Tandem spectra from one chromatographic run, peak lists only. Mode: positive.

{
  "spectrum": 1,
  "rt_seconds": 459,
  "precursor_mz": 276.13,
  "MZ": [258.048, 230.051, 259.131, 232.133, 215.971, 240.120, 257.086, 248.097, 266.815, 231.071, 218.026, 212.153, 244.117, 202.103],
  "int": [100.0, 19.8, 11.5, 10.4, 10.1, 7.5, 7.1, 6.8, 6.6, 6.1, 6.0, 5.2, 5.1, 4.6]
}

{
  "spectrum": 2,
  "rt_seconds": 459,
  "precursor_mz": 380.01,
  "MZ": [361.992, 361.197, 334.082, 318.032, 290.016, 276.032, 336.186, 274.957, 344.146, 363.080, 316.058, 335.204],
  "int": [100.0, 12.7, 11.7, 10.8, 8.9, 7.4, 6.1, 5.4, 4.5, 3.7, 3.2, 3.2]
}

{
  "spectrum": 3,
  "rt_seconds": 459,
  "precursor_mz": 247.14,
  "MZ": [229.051, 201.087, 219.150, 230.132, 203.124, 202.098, 187.950, 237.809, 187.097, 175.998, 206.081, 232.039, 173.118, 205.148],
  "int": [100.0, 25.6, 23.6, 18.8, 18.6, 11.7, 10.9, 10.5, 9.2, 7.3, 6.4, 4.9, 4.9, 4.8]
}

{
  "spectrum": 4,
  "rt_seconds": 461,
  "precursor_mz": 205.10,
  "MZ": [187.069, 158.968, 176.976, 163.054, 188.049, 160.975, 148.977, 159.935, 173.039, 176.134, 190.137, 164.014, 135.016, 175.101],
  "int": [100.0, 75.1, 36.4, 17.2, 15.0, 10.1, 8.3, 6.2, 6.2, 5.5, 4.8, 4.6, 4.3, 4.1]
}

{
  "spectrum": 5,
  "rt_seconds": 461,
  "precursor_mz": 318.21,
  "MZ": [300.112, 300.921, 272.123, 274.112, 290.177, 258.193, 286.068, 282.147, 244.121, 232.063, 256.066, 282.983, 276.084, 273.067],
  "int": [100.0, 29.0, 27.3, 24.0, 10.1, 9.7, 8.0, 7.9, 6.6, 5.8, 5.1, 4.8, 4.7, 4.5]
}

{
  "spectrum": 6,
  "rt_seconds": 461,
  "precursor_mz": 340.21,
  "MZ": [322.128, 282.102, 264.182, 304.161, 323.023, 294.144, 280.089, 296.156, 308.215, 312.178, 262.146, 222.055, 276.068, 272.010],
  "int": [100.0, 50.9, 38.0, 18.5, 15.9, 12.2, 9.0, 8.7, 6.0, 4.1, 3.9, 3.7, 3.6, 3.2]
}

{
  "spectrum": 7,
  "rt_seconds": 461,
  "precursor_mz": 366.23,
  "MZ": [348.116, 349.107, 233.145, 320.156, 322.157, 347.211, 330.222, 306.121, 331.095, 321.174, 302.246, 281.243, 147.156, 334.153],
  "int": [100.0, 33.4, 26.9, 14.1, 14.0, 10.7, 6.9, 6.9, 5.8, 5.8, 5.7, 4.8, 4.5, 4.4]
}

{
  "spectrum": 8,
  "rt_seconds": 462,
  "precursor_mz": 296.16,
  "MZ": [162.022, 278.109, 236.151, 250.111, 277.044, 278.981, 260.139, 252.104, 196.130, 234.114, 268.082, 251.124, 204.112, 264.000],
  "int": [100.0, 93.0, 20.5, 16.1, 15.5, 10.9, 10.8, 6.4, 5.6, 4.4, 4.3, 3.7, 3.6, 3.6]
}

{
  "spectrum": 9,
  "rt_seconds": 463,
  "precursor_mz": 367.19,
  "MZ": [349.079, 348.169, 233.094, 350.102, 321.120, 331.000, 323.145, 306.158, 305.109, 322.084, 147.089, 281.156, 335.145, 324.079],
  "int": [100.0, 34.3, 22.7, 16.2, 14.7, 12.0, 10.9, 7.0, 5.7, 5.6, 4.9, 4.8, 4.7, 4.3]
}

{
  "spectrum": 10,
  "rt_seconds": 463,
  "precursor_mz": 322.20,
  "MZ": [304.159, 276.121, 305.082, 278.153, 262.117, 286.172, 294.143, 260.196, 258.111, 290.053, 276.944],
  "int": [100.0, 16.7, 14.8, 12.1, 8.7, 8.0, 7.0, 6.9, 5.0, 5.0, 3.1]
}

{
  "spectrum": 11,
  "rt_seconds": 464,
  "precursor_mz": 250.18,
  "MZ": [232.075, 233.071, 203.989, 206.068, 222.026, 208.027, 190.068, 231.171, 176.182, 221.047, 205.126],
  "int": [100.0, 11.2, 10.0, 7.7, 6.9, 6.8, 6.5, 4.5, 3.6, 3.5, 3.2]
}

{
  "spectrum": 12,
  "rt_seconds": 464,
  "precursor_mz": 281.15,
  "MZ": [263.079, 165.067, 237.111, 183.033, 262.176, 264.070, 235.063, 245.131, 147.063, 249.003, 221.038, 219.080, 253.142, 239.094],
  "int": [100.0, 34.7, 25.5, 24.1, 19.2, 14.4, 12.8, 9.3, 9.1, 7.6, 7.5, 6.7, 6.0, 5.6]
}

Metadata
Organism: Spheciospongia vesparium
Acquired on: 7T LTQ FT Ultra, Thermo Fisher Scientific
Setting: near-shore hard bottom reef
Treatment: inhalant reef water
Method: reverse phase LC, positive ESI, FT-ICR
Material: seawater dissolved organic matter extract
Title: MetaboLights MTBLS281 - GNPS Sponge exhalent seawater contains a unique chemical profile of dissolved organic matter
Tags: Coral reef sea water
Accession: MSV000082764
